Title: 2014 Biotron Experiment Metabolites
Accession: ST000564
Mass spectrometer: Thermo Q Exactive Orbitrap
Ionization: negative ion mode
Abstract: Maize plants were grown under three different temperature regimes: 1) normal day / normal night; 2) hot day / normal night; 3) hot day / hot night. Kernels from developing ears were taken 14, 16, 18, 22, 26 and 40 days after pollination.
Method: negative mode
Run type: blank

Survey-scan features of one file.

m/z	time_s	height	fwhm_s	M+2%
374.254	685	2.1e4	5	-
188.951	686	1.1e5	7	73
146.961	686	9.8e4	4	-
256.939	686	4.6e4	6	-
122.025	686	2.9e4	26	-
258.936	686	2.6e4	6	-
251.092	686	2.0e4	5	-
257.175	686	1.8e4	4	-
313.238	688	2.3e4	4	-
96.960	688	1.5e5	19	-
141.031	688	1.8e4	15	-
241.144	688	1.8e4	6	-
218.067	688	1.8e4	6	-
144.923	688	1.0e5	19	-
320.890	688	1.8e4	6	-
118.927	689	4.8e4	17	-
154.996	689	3.9e4	96	-
112.954	689	3.2e4	9	-
75.008	689	6.9e4	2	-
152.035	689	2.0e4	7	-
196.894	689	1.7e4	3	-
140.986	690	7.7e4	6	-
83.036	690	3.7e4	51	-
113.017	690	3.4e4	9	-
239.129	690	1.7e4	2	-
93.007	690	9.3e4	4	-
290.197	690	1.8e4	12	-
75.008	691	7.1e4	37	-
100.004	691	4.2e4	152	-
102.948	691	2.9e4	31	-
221.082	691	9.5e4	9	-
98.955	691	4.9e4	92	-
99.925	691	1.6e4	4	-
289.069	691	2.3e4	9	-
87.008	692	1.7e5	6	-
146.961	692	8.8e4	71	-
93.007	692	8.2e4	2	-
90.980	692	2.9e4	4	-
395.211	693	6.0e4	5	-
112.953	693	3.2e4	4	-
285.207	693	5.3e4	9	-
112.972	694	4.2e4	6	-
128.035	694	3.8e4	68	-
113.017	694	3.2e4	4	-
462.878	694	2.2e4	13	-
87.008	694	1.5e5	7	-
140.986	694	7.9e4	5	-
91.013	694	4.7e4	30	-
91.026	694	3.0e4	2	-
315.181	694	2.5e4	5	-
182.896	694	2.0e4	4	-
89.024	694	1.3e5	13	-
112.960	695	1.7e4	2	-
281.003	696	1.7e4	5	-
390.901	697	2.0e4	24	-
91.026	697	2.8e4	3	-
92.025	697	2.3e4	1	-
114.990	698	1.2e5	40	-
265.142	698	7.8e4	4	-
171.103	698	3.8e4	10	-
313.238	698	3.1e4	8	-
140.986	698	7.4e4	3	-
333.129	698	2.3e4	3	-
582.880	698	1.7e4	2	-
357.092	699	2.0e4	4	-
112.972	699	4.9e4	5	-
387.286	699	4.2e4	4	-
119.025	699	2.0e4	16	-
379.921	699	1.9e4	7	-
211.134	699	1.6e4	6	-
92.006	699	1.8e5	2	-
330.980	699	8.7e4	6	-
395.211	699	6.0e4	6	-
142.981	700	3.1e4	29	-
112.954	700	2.9e4	2	-
92.006	700	1.6e5	1	-
247.058	700	6.7e4	6	-
94.994	700	1.7e4	5	-
462.963	700	2.3e4	6	-
87.008	701	1.6e5	12	-
180.079	701	2.8e4	7	-
123.009	701	2.2e4	2	-
360.275	701	3.0e4	3	-
96.960	701	1.4e5	3	-
142.982	701	3.0e4	4	-
96.009	701	1.7e4	3	-
140.986	702	8.0e4	3	-
112.972	702	4.7e4	9	-
90.994	702	3.8e4	3	-
143.035	702	2.1e4	4	-
134.047	702	2.0e4	8	-
270.207	703	3.0e4	3	-
140.986	704	8.0e4	3	-
319.080	704	1.9e4	3	-
138.860	704	1.8e4	2	-
112.953	704	3.3e4	6	-
251.092	705	8.6e4	4	-
207.103	705	8.1e4	4	-
249.964	705	7.4e4	357	-
553.005	705	1.7e4	4	-
